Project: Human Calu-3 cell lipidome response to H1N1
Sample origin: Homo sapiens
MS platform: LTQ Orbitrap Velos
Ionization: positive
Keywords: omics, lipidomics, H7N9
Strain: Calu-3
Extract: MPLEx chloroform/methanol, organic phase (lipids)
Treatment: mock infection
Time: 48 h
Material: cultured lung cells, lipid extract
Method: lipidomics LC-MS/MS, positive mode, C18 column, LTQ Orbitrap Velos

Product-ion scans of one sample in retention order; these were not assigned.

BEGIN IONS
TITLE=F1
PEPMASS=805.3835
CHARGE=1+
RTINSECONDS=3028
116.9665 30
124.9983 5
184.0706 100
185.0741 11
195.0332 48
421.2007 1
END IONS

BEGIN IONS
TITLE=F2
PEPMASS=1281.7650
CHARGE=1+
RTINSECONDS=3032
540.4465 33
699.3857 34
757.7892 31
1003.6415 40
1041.9399 41
1121.7483 41
1205.9015 58
1223.0939 50
1249.4912 32
1263.9535 100
END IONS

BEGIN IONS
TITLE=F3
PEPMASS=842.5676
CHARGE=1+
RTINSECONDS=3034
279.9814 30
505.8040 41
560.5215 38
562.9858 100
731.7233 34
787.4861 85
788.4773 79
799.4807 65
811.4012 84
825.9131 38
END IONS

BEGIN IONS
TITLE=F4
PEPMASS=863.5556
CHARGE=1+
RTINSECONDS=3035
273.8640 19
440.6909 40
512.5880 37
536.9423 12
631.8330 27
752.8110 16
845.6139 30
846.6323 100
858.5974 22
END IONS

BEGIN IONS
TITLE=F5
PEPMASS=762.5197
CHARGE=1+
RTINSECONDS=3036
184.0163 100
185.0531 9
496.3348 23
508.5346 18
577.5754 46
579.6962 9
621.6447 14
714.8661 15
718.5709 9
744.6044 21
END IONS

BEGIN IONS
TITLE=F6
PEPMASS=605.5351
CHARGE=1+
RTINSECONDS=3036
93.0687 26
95.0844 100
96.0877 35
97.1000 32
107.0842 20
109.0998 59
110.1032 23
121.0996 28
123.1153 27
135.1149 25
END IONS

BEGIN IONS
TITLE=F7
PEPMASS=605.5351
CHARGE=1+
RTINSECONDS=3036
263.3319 53
264.2276 68
265.1874 100
266.3040 61
267.2977 73
268.2749 37
319.3219 85
320.2585 88
321.2604 54
531.6885 40
END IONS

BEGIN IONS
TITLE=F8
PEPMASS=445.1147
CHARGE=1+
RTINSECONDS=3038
147.0635 4
149.0428 47
167.0531 7
223.0605 7
225.0395 14
324.9821 10
341.0133 78
359.0234 100
388.1129 13
389.1161 6
END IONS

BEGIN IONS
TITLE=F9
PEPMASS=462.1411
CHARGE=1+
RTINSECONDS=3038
101.0086 6
149.0428 28
150.0421 7
341.0141 27
342.0141 81
359.0237 40
360.0242 100
369.3644 6
419.7421 6
430.0832 30
END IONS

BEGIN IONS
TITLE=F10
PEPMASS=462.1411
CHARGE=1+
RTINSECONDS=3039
121.1453 1
343.3638 4
350.2056 4
384.3319 4
385.2939 3
404.3651 6
416.2360 2
426.2755 2
427.4477 2
446.1816 100
END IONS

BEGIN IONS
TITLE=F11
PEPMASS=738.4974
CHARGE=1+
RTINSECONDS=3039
95.0845 13
119.0841 13
121.0997 14
133.0995 10
135.1151 11
184.0708 75
203.1766 17
237.2181 13
311.2542 95
597.4793 100
END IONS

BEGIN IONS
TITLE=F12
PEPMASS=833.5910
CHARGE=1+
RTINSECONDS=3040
354.9703 38
577.4579 25
585.4021 11
659.4797 13
732.4557 10
735.7676 24
745.7292 18
777.5178 41
790.2997 17
815.6935 100
END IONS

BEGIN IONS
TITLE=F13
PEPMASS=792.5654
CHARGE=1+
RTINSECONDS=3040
184.0674 100
501.4137 12
526.5271 13
545.6647 11
609.5605 26
612.6489 29
613.8513 19
733.6996 12
748.7882 16
774.9205 8
END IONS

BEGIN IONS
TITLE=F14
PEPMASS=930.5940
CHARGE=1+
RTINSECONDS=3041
287.0447 43
647.4279 84
650.4623 37
746.7039 29
768.5258 55
808.1422 31
872.6830 47
894.9891 64
912.2476 100
913.7766 49
END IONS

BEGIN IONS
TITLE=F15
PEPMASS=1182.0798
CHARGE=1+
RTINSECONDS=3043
323.1638 28
700.7965 70
783.8594 27
877.8563 22
1095.0376 50
1123.6616 18
1136.9119 61
1138.4666 61
1163.5605 27
1165.2152 100
END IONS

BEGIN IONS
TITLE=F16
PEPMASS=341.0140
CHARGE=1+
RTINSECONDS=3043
267.2344 4
285.3113 2
323.2694 3
325.0026 100
325.9960 18
326.9974 2
END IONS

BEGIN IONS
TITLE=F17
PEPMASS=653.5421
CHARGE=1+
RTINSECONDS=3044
91.0531 46
93.0687 35
95.0844 69
105.0686 35
109.0998 43
117.0684 30
119.0841 37
131.0838 44
145.0992 28
653.5401 100
END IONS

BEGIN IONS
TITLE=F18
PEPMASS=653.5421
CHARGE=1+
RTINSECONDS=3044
160.9813 6
184.9596 7
199.0838 8
213.1136 10
267.2302 12
269.1304 9
341.3146 22
367.2825 100
369.3481 22
635.5724 7
END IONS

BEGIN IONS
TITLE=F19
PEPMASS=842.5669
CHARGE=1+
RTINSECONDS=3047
184.0853 14
283.2545 9
287.0132 19
426.3831 23
490.4266 10
583.6224 9
659.5364 100
783.6625 22
824.3887 28
833.5510 23
END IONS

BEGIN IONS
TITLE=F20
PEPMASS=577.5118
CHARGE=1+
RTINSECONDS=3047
95.0844 50
97.1001 20
109.0999 34
111.1155 13
121.0996 23
123.1153 19
135.1150 21
149.1304 12
265.2490 13
577.5110 100
END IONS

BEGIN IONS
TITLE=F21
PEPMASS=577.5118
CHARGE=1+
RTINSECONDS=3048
237.2328 77
239.2396 50
247.1903 24
265.2150 100
267.2985 28
313.3340 25
321.3973 23
341.3282 33
503.5220 40
521.5897 18
END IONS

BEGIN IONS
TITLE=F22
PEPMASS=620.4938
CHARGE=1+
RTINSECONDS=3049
295.1017 10
351.2299 10
364.2843 57
377.1083 30
433.2076 100
453.2044 12
509.1472 10
561.8164 19
565.3423 34
602.6057 15
END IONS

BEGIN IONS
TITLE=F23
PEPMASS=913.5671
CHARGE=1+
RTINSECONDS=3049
184.0710 94
283.0151 100
284.0187 29
285.0208 21
295.2395 15
313.2483 44
324.9743 10
341.3018 46
369.2739 99
653.5394 46
END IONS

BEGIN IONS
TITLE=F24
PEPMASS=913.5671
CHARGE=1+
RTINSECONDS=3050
282.9911 7
341.2848 6
369.3106 12
630.8340 2
631.6956 4
651.7517 4
652.8346 11
653.5884 100
654.4711 2
895.8606 5
END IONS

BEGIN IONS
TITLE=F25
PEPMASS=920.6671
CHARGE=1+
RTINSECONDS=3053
184.0714 3
252.2653 8
264.2651 100
282.2753 13
490.4921 3
502.4927 8
504.5107 2
520.5015 29
669.1099 1
844.6010 2
END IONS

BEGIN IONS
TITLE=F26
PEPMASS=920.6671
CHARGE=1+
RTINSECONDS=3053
502.5755 1
520.5223 45
538.4796 20
682.6101 2
700.5087 2
844.6293 100
845.2939 3
860.5300 1
862.0000 3
862.6390 43
END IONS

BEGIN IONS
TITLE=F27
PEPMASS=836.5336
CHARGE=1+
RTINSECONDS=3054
454.3519 10
508.4677 17
556.5276 9
623.3663 21
651.2075 8
738.6305 13
780.5271 5
800.9873 3
818.6816 100
820.6375 10
END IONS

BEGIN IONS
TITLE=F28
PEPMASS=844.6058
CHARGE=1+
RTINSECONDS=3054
252.2656 14
253.2689 8
264.2654 100
265.2687 63
282.2756 14
283.2790 9
503.4953 7
505.5112 9
520.5024 5
521.5051 12
END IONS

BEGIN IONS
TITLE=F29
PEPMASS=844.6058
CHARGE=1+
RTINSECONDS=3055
264.2538 69
265.2361 45
491.5265 7
502.5632 42
503.5656 93
504.5927 8
505.5656 17
520.6010 41
521.5652 100
683.6962 13
END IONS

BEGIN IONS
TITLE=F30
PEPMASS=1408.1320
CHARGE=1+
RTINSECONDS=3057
685.6895 2
686.6752 3
703.6833 84
704.6503 100
705.6051 29
717.6344 3
718.7278 5
886.7577 52
887.7224 77
888.6831 27
END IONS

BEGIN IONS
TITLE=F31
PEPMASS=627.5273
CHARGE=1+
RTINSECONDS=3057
91.0532 39
93.0688 22
95.0844 61
105.0686 27
109.0999 35
119.0841 36
133.0993 27
203.1767 22
341.3007 100
627.5266 28
END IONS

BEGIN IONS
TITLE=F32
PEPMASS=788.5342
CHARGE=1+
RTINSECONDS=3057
184.0063 10
603.5592 100
604.2026 3
647.5642 20
690.6061 1
770.6753 4
END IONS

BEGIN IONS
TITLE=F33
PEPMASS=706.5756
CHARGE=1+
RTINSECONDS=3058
124.9984 2
184.0709 100
185.0745 34
186.0751 28
187.0788 4
END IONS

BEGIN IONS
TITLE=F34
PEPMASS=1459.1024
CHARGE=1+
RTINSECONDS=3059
685.6877 4
703.5656 54
717.6948 2
756.6100 83
770.5759 8
859.7616 2
880.6188 1
886.7946 2
939.6279 100
940.6396 2
END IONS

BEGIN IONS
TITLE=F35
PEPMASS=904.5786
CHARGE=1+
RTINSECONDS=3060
549.2935 22
594.5391 48
643.6444 22
651.1949 41
685.1439 45
703.8102 18
745.0557 29
843.8234 31
886.9028 100
887.7478 86
END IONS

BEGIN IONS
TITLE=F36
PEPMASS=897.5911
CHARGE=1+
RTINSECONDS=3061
282.9237 36
603.2721 18
615.7064 19
636.4472 15
637.5714 100
643.7247 15
743.6266 17
841.6117 20
854.7197 16
879.9132 28
END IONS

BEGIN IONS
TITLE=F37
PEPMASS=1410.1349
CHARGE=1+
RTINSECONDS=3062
98.9830 1
104.1057 2
124.9983 4
184.0707 100
185.0743 20
186.0751 12
END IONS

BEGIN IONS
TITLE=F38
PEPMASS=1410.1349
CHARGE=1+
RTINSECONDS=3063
703.6403 26
704.6418 77
705.6439 100
706.6357 68
707.6205 26
886.7675 9
887.6979 33
888.7562 65
889.7141 67
890.6708 30
END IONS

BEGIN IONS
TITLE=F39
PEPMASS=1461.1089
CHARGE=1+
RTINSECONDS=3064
703.5671 40
704.6147 44
705.6530 13
756.6006 50
757.5640 65
758.5996 25
771.5794 6
939.6633 57
940.6478 100
941.6567 41
END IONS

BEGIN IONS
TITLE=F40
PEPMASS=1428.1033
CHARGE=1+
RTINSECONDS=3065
146.9797 7
198.0863 3
502.4911 1
520.5012 2
542.4833 86
666.4740 100
725.5464 29
END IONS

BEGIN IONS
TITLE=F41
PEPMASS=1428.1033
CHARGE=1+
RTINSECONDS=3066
542.5210 16
666.5028 33
667.4688 1
717.6793 2
725.5907 100
726.5406 2
908.6575 2
END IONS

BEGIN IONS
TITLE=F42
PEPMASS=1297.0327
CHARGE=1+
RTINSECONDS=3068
98.9831 1
104.1058 31
124.9982 4
184.0708 100
594.4775 26
END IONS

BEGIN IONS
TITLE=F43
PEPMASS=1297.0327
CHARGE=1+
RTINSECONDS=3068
287.2328 5
576.5651 8
594.4806 100
595.1370 5
608.6227 8
685.5095 9
703.6423 83
777.6250 57
806.6544 34
1279.0793 4
END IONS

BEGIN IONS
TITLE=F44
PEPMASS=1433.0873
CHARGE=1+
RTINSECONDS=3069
668.5532 2
685.6564 2
703.5922 55
717.6587 3
726.6469 3
727.5380 6
728.6198 5
730.5405 71
744.6871 9
913.5979 100
END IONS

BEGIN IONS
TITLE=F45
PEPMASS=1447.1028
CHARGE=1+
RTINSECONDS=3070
703.5764 65
704.6539 31
717.6265 5
718.5409 4
744.5542 79
745.6140 44
758.5721 12
759.5801 4
927.6511 100
928.6648 60
END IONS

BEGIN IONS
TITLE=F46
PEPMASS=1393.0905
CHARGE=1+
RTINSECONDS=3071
685.6992 2
688.7025 3
690.5521 100
703.6072 46
704.6385 10
717.6693 5
872.6293 5
873.6567 72
886.6750 3
1334.1399 2
END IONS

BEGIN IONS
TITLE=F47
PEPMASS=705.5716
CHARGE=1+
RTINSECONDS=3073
104.1059 1
124.9983 2
184.0709 100
185.0744 27
186.0751 12
END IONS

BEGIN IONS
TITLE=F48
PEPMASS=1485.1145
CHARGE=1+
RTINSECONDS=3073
703.6327 53
704.7094 9
717.6877 4
780.5861 13
781.6193 15
782.6352 79
796.6923 8
963.6935 12
964.7498 20
965.7563 100
END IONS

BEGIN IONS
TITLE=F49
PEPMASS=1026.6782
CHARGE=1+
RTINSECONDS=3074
184.0696 4
256.2601 10
266.2788 8
284.2902 22
302.3022 9
410.7535 4
504.5047 6
522.5167 100
540.5246 16
675.8420 3
END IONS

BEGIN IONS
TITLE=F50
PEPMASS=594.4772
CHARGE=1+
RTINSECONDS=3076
104.1057 100
124.9981 3
184.0706 16
594.4773 43
END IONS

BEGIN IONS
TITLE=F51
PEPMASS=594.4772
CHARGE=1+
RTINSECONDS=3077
248.2569 37
255.2611 38
268.3346 33
281.2946 51
282.2241 53
502.3307 39
538.3150 70
539.1955 100
578.2856 83
579.2934 64
END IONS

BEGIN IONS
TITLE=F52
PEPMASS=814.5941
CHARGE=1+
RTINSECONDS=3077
184.0099 80
294.0627 16
295.1307 25
530.3779 26
559.3057 22
589.4834 21
770.7766 17
795.8439 15
796.7992 100
797.5092 16
END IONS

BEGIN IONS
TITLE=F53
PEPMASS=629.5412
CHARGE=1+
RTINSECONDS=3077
93.0688 24
95.0844 100
97.1000 34
107.0842 24
109.0999 66
121.0997 49
123.1153 35
135.1151 42
339.2847 24
629.5418 81
END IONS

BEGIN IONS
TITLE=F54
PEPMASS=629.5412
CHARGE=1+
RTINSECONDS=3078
265.1989 18
273.2367 14
291.3098 9
321.3297 6
339.2906 100
341.2765 13
342.2984 14
343.3358 9
347.3862 15
555.5020 5
END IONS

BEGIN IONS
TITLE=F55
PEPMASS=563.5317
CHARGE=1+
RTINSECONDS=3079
95.0843 58
97.0999 100
107.0840 13
109.0997 41
111.1154 46
121.0995 19
123.1150 14
135.1149 29
149.1300 14
265.2483 13
END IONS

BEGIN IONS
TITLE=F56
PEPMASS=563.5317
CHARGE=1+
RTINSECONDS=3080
155.1580 22
179.1102 20
225.1995 56
263.2909 35
281.2101 100
289.3229 48
307.2344 86
321.2426 27
323.2768 45
545.5410 48
END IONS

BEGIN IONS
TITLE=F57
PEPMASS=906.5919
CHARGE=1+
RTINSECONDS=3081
340.9942 69
355.1588 37
429.1666 100
484.4654 29
846.4634 79
847.7239 85
848.5114 56
862.5380 35
868.7440 32
888.8635 65
END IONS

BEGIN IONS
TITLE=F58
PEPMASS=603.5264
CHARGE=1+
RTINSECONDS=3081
95.0844 82
97.1000 35
109.0998 58
111.1155 15
121.0997 29
123.1153 32
135.1150 28
265.2490 21
341.3008 80
603.5263 100
END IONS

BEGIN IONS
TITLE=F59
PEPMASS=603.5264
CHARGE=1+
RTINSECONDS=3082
135.0402 2
245.2004 4
247.1993 7
265.2150 34
313.1890 9
319.2339 3
321.2686 10
339.2795 4
341.2863 100
529.5273 7
END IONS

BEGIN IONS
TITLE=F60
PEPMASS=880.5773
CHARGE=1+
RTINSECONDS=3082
184.0525 33
311.3682 16
436.2129 19
565.6367 19
722.8143 17
793.6288 28
798.7135 17
820.5864 17
821.8402 100
824.2887 17
END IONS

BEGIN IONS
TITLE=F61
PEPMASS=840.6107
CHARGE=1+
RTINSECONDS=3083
183.9671 73
627.8198 39
655.6210 100
780.4984 21
781.4950 46
797.5428 14
808.4153 12
822.6750 30
823.7124 21
824.3988 19
END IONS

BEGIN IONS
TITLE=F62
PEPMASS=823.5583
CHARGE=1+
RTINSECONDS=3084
184.0363 50
469.4111 41
479.3015 29
522.1510 24
720.7778 36
764.4121 100
765.4229 33
779.8514 30
791.3051 22
805.4403 55
END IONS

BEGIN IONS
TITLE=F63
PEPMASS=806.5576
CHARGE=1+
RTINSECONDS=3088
183.9886 100
184.9769 12
522.5984 2
523.3226 2
527.4244 2
539.3708 2
720.5126 2
748.6255 12
751.4438 4
789.6904 2
END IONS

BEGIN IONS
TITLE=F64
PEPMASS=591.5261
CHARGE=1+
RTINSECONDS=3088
93.0687 17
95.0844 100
97.1000 46
107.0842 17
109.0999 59
111.1156 20
121.0996 38
123.1154 28
135.1151 32
149.1304 15
END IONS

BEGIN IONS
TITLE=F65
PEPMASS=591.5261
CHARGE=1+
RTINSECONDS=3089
179.1589 13
247.3047 17
251.2479 58
253.1838 36
254.3185 13
265.2251 100
267.3219 17
321.2829 13
517.5577 15
535.6085 12
END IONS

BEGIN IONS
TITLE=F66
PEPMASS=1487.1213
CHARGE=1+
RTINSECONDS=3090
703.6434 41
704.6428 47
705.7141 9
782.6290 62
783.6440 82
784.6390 23
797.7499 8
965.7126 66
966.7242 100
967.7051 32
END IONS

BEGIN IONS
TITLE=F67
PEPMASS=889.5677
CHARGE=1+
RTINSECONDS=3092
184.0509 9
271.3248 9
547.7245 9
629.6801 100
647.5197 8
748.7241 8
777.2883 8
833.8113 8
871.7056 81
872.4902 10
END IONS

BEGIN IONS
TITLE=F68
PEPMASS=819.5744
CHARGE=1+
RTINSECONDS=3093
184.0621 100
427.1847 12
480.5270 8
518.5291 10
521.4045 41
562.3693 13
637.0283 10
699.2212 12
760.7579 16
802.7130 8
END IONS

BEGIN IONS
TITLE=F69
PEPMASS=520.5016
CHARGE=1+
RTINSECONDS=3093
95.0844 8
97.1000 7
121.0995 8
135.1148 8
184.0710 11
264.2649 46
280.2595 47
282.2755 7
502.4908 100
520.4988 52
END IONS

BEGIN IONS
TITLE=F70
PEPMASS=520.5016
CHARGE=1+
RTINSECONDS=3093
264.3203 46
266.3135 45
272.1844 7
280.2687 9
291.3406 5
292.2644 10
462.6950 13
464.5367 6
501.3279 5
502.5600 100
END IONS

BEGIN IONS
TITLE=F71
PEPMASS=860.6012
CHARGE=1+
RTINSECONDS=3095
184.0244 60
258.1078 100
603.6212 75
675.7123 63
759.6361 45
771.8159 23
773.6844 31
799.6980 23
800.9805 38
842.8131 50
END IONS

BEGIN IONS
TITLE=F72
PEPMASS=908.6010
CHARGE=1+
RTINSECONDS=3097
184.0707 100
328.9534 30
329.9562 76
330.2608 8
330.9578 13
388.0272 30
389.0281 60
407.0334 10
630.5255 8
707.4464 14
END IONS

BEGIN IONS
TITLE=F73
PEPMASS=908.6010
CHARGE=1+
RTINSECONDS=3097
328.9913 10
330.0170 10
387.9180 10
389.0847 26
429.1479 7
603.7253 19
622.5273 9
725.4683 13
849.5289 100
890.8103 18
END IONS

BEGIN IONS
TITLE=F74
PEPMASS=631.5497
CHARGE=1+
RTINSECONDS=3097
93.0688 33
95.0845 57
96.0877 23
97.1000 22
107.0841 27
109.0998 39
121.0996 29
123.1153 19
163.1459 16
631.5490 100
END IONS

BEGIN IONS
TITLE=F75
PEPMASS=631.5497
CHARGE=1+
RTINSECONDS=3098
273.2838 10
290.3336 19
339.2729 57
340.2777 100
341.2832 82
345.3551 22
346.2687 47
347.2318 35
557.6086 18
613.6077 11
END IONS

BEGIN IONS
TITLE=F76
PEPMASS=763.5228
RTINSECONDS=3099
95.0842 2
124.9980 2
184.0706 100
185.0742 13
325.1537 2
327.1692 2
345.1802 3
577.5148 2
578.5139 13
665.4455 21
END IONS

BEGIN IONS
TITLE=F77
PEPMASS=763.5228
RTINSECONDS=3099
184.0289 11
577.7753 12
578.6085 100
579.4746 1
622.6132 1
665.5059 22
745.6887 2
END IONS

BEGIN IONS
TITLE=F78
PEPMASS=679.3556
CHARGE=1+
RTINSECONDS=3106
184.0217 100
185.0468 30
311.3612 11
323.3190 9
393.3716 19
607.5407 7
623.3734 32
660.6069 11
661.5881 80
662.5464 40
END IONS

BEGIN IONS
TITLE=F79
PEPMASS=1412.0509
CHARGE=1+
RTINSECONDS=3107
704.6429 5
705.9207 9
706.6121 100
707.6266 8
708.5964 5
720.6166 17
889.7010 10
890.6959 8
891.6705 7
1352.9500 4
END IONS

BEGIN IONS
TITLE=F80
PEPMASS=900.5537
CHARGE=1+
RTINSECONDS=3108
184.0090 8
282.9650 10
618.6710 7
640.6540 19
706.5585 100
707.2855 9
715.7605 13
841.7283 9
868.7155 15
882.6077 20
END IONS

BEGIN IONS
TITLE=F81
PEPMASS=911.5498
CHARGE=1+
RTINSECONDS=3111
265.0793 1
283.0002 56
283.7854 1
623.3914 1
627.4196 3
629.6825 29
645.3925 1
651.6005 100
669.6006 6
851.4545 1
END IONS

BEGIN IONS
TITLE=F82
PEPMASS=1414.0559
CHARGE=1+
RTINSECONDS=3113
706.6091 87
707.5661 100
708.5834 25
720.6102 13
721.6152 16
722.7080 3
889.6625 5
890.6649 7
1354.0735 5
1355.0480 3
END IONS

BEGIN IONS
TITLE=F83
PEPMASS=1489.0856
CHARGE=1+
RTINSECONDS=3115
706.5649 78
707.5836 24
720.6143 13
782.6145 100
783.6038 33
796.6346 18
797.7205 6
889.7703 4
1429.0394 4
1430.1661 4
END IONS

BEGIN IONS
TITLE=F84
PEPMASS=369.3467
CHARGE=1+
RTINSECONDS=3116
95.0844 6
109.0999 8
135.1151 13
147.1149 15
149.1305 7
161.1304 16
175.1458 8
243.2075 7
259.2386 6
369.3467 100
END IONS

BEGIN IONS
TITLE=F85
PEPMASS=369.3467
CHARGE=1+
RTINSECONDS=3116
161.0706 56
203.1161 50
215.0647 52
229.1634 43
233.1790 64
243.1594 100
257.2063 60
259.2957 87
273.2019 53
287.3449 73
END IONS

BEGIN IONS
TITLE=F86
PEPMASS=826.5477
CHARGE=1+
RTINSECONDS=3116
120.9645 96
184.0705 100
339.2844 69
340.2879 68
367.3154 68
368.3188 72
459.2417 49
460.2447 44
487.2722 37
488.2762 41
END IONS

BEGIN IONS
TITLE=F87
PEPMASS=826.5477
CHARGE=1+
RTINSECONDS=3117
183.9766 22
339.2504 12
459.3345 81
460.3284 44
487.3746 57
488.3602 100
627.6885 10
643.4695 10
809.7100 10
826.5453 72
END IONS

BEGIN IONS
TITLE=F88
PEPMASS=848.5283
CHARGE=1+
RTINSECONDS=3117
102.0537 2
120.9646 17
124.0354 6
184.0710 2
222.0107 100
341.3008 5
443.2472 2
463.2153 2
627.5256 6
649.5079 17
END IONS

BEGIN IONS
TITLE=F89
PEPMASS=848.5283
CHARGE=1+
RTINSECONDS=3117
221.9691 100
564.5173 2
627.6016 16
649.6122 74
650.4814 6
747.4867 88
748.1016 5
816.5524 3
830.8114 2
832.9215 2
END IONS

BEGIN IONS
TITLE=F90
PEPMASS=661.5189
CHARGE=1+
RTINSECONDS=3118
93.0687 5
95.0844 7
97.0999 6
121.0996 8
135.1149 7
256.2598 5
264.2648 100
280.2597 42
502.4908 98
520.5010 17
END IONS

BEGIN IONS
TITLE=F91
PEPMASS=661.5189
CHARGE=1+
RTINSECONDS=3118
293.1967 63
307.2730 95
351.3902 95
399.3338 51
493.4584 100
520.8324 63
549.5461 57
605.6591 71
641.7670 55
643.4664 57
END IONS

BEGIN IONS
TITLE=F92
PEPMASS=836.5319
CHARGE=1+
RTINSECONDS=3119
184.1074 43
269.0243 24
400.2660 28
651.6502 100
709.7604 38
720.8525 27
722.2236 22
749.6074 32
800.7798 33
818.7505 50
END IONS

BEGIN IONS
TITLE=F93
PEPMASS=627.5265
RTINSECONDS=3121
91.0532 40
93.0688 21
95.0844 63
105.0686 36
109.0999 38
119.0841 43
123.1153 18
133.0993 35
203.1766 24
341.3007 100
END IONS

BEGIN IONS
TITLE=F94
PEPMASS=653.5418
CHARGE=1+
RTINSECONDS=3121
91.0532 67
93.0688 53
95.0844 95
105.0686 60
109.0999 57
119.0841 66
123.1153 32
131.0839 36
133.0994 44
653.5410 100
END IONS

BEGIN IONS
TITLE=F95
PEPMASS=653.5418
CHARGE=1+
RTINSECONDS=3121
171.0998 8
183.0275 7
185.0573 10
203.1855 9
239.1588 7
267.1849 12
295.2374 19
341.2896 100
367.3671 31
369.2691 33
END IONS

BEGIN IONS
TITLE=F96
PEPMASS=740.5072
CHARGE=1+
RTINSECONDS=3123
154.9908 2
184.0359 37
185.1254 2
265.2220 3
303.3788 3
403.1566 3
599.5503 100
600.5820 20
605.6801 8
682.6086 4
END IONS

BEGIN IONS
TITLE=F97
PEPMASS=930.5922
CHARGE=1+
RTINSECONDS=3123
301.0119 26
607.0945 33
663.5682 35
669.5676 33
670.6510 81
907.9529 31
911.9292 91
912.7910 100
913.6406 38
921.4087 36
END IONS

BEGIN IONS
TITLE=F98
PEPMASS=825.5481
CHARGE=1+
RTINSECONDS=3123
120.9645 77
184.0707 13
195.0000 11
222.0106 72
339.2846 100
361.2663 14
367.3157 99
389.2975 13
459.2420 76
487.2722 69
END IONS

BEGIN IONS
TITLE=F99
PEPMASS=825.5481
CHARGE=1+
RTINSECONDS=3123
183.9443 16
222.0163 21
459.1465 70
487.2848 100
619.3476 17
724.6083 38
769.4335 66
770.4417 21
807.5824 28
808.7427 22
END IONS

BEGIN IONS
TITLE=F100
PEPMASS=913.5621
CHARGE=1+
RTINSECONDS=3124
184.0708 8
265.0047 4
283.0149 100
284.0183 28
285.0193 19
341.3006 5
629.5369 3
630.5446 4
631.5481 17
653.5318 9
END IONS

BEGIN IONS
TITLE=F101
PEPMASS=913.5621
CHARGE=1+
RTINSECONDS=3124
282.9258 61
283.9369 14
284.9607 8
629.5814 6
630.5482 17
631.5792 24
651.6138 18
652.5682 58
653.5609 100
671.6123 5
END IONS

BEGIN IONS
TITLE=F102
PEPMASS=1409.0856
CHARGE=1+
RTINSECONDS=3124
685.6858 2
702.7611 2
703.6573 62
704.6550 2
705.9517 3
706.6213 67
717.7701 3
720.5935 7
886.7716 2
889.6379 100
END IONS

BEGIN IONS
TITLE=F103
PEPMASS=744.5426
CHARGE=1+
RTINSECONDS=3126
184.0137 100
237.1750 6
313.3652 6
478.1988 7
496.4152 10
607.5975 5
681.5869 18
684.8879 9
685.5254 8
725.6150 10
END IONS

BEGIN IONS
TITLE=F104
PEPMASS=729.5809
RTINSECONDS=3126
183.9945 78
523.5627 2
524.4932 1
545.4673 13
546.4766 10
669.4783 100
670.4674 68
671.2570 2
711.6454 14
END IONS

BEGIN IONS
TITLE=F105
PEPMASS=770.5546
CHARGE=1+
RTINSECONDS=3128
184.0363 100
184.8929 3
502.4305 1
508.4352 2
552.4454 14
553.4598 2
629.6982 2
711.7035 2
752.8081 1
753.6573 1
END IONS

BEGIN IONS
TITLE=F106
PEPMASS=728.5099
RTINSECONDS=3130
146.9798 100
184.0708 50
211.2027 1
413.2014 2
441.2319 3
523.4650 48
544.4914 1
545.4465 79
669.4379 51
728.5100 28
END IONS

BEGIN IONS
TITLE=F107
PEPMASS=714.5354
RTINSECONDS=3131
183.9855 100
474.4022 3
476.6824 3
478.2850 2
560.8120 1
573.5555 15
635.3603 2
654.5798 14
655.4913 8
696.5950 2
END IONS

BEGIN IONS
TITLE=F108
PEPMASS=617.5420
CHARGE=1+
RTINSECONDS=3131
95.0844 100
97.1000 30
107.0841 15
109.0998 66
111.1153 15
121.0995 31
123.1152 33
135.1150 21
137.1306 17
617.5416 98
END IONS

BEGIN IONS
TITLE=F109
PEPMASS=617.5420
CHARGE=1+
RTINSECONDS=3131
163.1987 16
239.2484 16
277.3467 40
279.2967 33
327.3343 27
333.3250 100
361.4273 40
543.6116 40
561.7256 25
599.6898 26
END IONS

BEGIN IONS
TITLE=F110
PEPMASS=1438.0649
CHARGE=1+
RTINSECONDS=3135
706.5764 93
707.6428 6
720.6259 15
731.6829 4
732.6196 100
733.7408 3
746.6267 15
889.7206 6
915.7577 6
1379.1257 6
END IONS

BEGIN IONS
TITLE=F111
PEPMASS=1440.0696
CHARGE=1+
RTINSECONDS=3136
706.5942 76
707.5865 82
708.5800 18
720.5844 10
721.6099 11
732.5978 76
733.6157 100
734.6196 27
746.6012 11
747.6080 14
END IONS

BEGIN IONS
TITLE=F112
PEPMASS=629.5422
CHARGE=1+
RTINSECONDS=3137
93.0687 28
95.0844 69
97.1000 21
107.0843 29
109.0999 44
121.0996 43
123.1153 24
135.1151 24
341.3008 100
629.5420 90
END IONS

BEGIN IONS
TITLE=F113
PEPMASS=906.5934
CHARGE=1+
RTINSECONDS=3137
183.9292 47
429.1301 60
502.5146 43
552.4735 54
628.7087 40
847.6986 100
848.3223 60
862.7935 52
888.1243 93
888.8273 81
END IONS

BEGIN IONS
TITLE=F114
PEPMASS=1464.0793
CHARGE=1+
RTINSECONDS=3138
706.5765 9
707.5867 9
732.5596 100
733.5983 3
746.5903 15
756.5569 10
757.5891 11
758.5951 4
915.6635 8
1405.0724 3
END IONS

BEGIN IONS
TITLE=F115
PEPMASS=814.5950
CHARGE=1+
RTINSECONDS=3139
184.0777 52
324.3810 49
370.2952 45
486.1456 47
530.2340 78
566.4423 51
716.7433 56
771.5562 71
796.5925 100
805.6298 66
END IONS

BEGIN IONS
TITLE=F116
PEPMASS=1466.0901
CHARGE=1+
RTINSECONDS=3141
732.6090 85
733.5782 100
734.5366 22
746.5956 13
747.6011 15
748.5767 3
915.6237 4
916.6277 6
1406.0374 4
1407.1353 2
END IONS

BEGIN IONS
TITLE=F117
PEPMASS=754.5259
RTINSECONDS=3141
146.9799 89
184.0709 20
413.2007 2
441.2302 1
467.2473 2
549.4805 42
571.4617 100
695.4531 69
754.5258 45
END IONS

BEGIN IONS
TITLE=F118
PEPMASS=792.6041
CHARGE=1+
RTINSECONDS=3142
104.1059 1
124.9981 3
146.9798 19
184.0707 100
185.0742 6
186.0745 2
587.4939 6
609.4759 17
733.4658 3
END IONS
